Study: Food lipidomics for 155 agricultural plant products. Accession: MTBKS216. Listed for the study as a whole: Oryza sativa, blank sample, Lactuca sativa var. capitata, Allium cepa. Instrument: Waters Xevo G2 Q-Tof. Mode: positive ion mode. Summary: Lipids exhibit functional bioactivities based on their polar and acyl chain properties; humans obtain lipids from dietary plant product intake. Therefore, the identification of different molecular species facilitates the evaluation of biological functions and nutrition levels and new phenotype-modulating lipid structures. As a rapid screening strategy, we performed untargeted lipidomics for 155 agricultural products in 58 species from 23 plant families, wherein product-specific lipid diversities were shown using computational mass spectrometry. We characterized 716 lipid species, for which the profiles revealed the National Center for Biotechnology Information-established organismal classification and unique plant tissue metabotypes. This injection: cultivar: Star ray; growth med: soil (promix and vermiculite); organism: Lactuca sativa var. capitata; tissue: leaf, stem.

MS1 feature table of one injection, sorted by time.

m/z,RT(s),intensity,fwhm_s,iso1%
956.807,476,5.9e2,7,-
697.472,476,5.2e2,9,-
1012.857,477,1.3e3,7,-
910.795,477,9.0e2,8,-
952.801,477,5.6e2,6,-
831.776,477,4.5e2,7,-
984.841,477,3.6e2,8,67
954.819,477,3.5e2,7,-
688.481,477,3.4e2,6,-
900.060,477,3.4e2,8,-
1026.875,478,9.2e2,7,100
781.561,478,4.6e2,6,-
756.541,478,4.4e2,17,-
129.102,478,4.0e2,30,-
1023.899,478,3.9e2,16,-
950.794,478,3.8e2,7,-
1036.864,479,1.2e3,10,-
898.562,479,8.8e2,10,-
917.697,479,6.6e2,6,78
893.564,479,6.4e2,7,-
833.752,479,4.4e2,3,-
535.424,479,3.8e2,5,-
715.504,480,6.8e2,15,-
830.712,480,5.7e2,12,-
149.933,480,4.9e2,4,-
829.701,481,6.1e2,5,-
783.735,481,3.9e2,5,-
1008.847,481,3.8e2,9,-
444.384,481,3.5e2,3,-
617.630,481,7.7e2,6,-
634.648,481,7.5e2,7,-
171.149,481,4.6e2,5,-
971.810,481,4.1e2,7,-
692.516,481,3.9e2,2,-
338.342,481,3.6e2,5,-
807.770,482,1.0e3,2,-
782.720,482,8.4e2,5,-
617.620,482,8.1e2,4,-
169.137,482,7.1e2,4,-
606.616,482,6.1e2,3,-
695.466,482,5.2e2,7,-
899.060,482,3.7e2,9,-
780.560,482,4.3e2,4,-
806.768,483,1.4e3,3,-
956.819,483,6.3e2,2,-
808.758,483,5.9e2,4,-
887.560,483,3.5e2,5,-
697.472,483,3.5e2,2,-
892.534,483,3.3e2,4,-
754.702,483,3.1e2,3,-
587.579,484,1.3e3,4,-
950.811,484,7.4e2,1,-
780.673,484,3.4e2,2,-
151.124,484,3.1e2,25,-
641.577,484,7.9e2,2,-
887.582,484,4.6e2,4,-
956.853,484,3.6e2,4,-
149.931,484,8.0e2,4,-
782.578,484,7.8e2,4,35
699.643,484,7.6e2,5,-
780.550,484,6.1e2,4,-
894.550,484,5.4e2,4,-
660.611,484,4.9e2,1,-
608.639,484,3.4e2,4,-
963.803,484,3.3e2,3,-
660.624,484,5.8e2,3,-
688.492,484,5.6e2,4,41
392.285,484,5.6e2,2,-
888.557,484,4.1e2,3,-
809.551,484,3.9e2,4,-
535.429,484,3.2e2,2,-
899.050,485,6.1e2,7,-
964.828,485,4.3e2,4,-
808.773,485,3.6e2,2,-
1129.329,485,3.5e2,3,-
429.368,485,4.3e2,1,-
755.727,485,4.1e2,3,-
684.642,485,3.7e2,2,-
129.106,485,3.6e2,8,-
858.770,485,5.1e2,3,-
956.837,485,4.5e2,2,-
404.780,485,3.5e2,5,-
782.724,485,6.8e2,2,-
848.757,485,5.8e2,2,-
535.440,485,4.6e2,4,-
338.347,485,4.5e2,2,-
444.373,485,4.2e2,3,-
773.512,486,7.7e2,2,-
183.148,486,3.4e2,3,-
334.270,486,3.3e2,3,-
957.840,486,3.7e2,2,-
780.677,486,3.3e2,2,-
553.441,486,3.3e2,3,-
893.572,486,3.0e2,3,-
887.795,486,3.0e2,3,-
758.560,487,9.9e2,3,-
884.757,487,8.8e2,3,42
1036.878,487,5.6e2,3,-
892.528,487,5.5e2,4,-
894.539,487,5.4e2,4,-
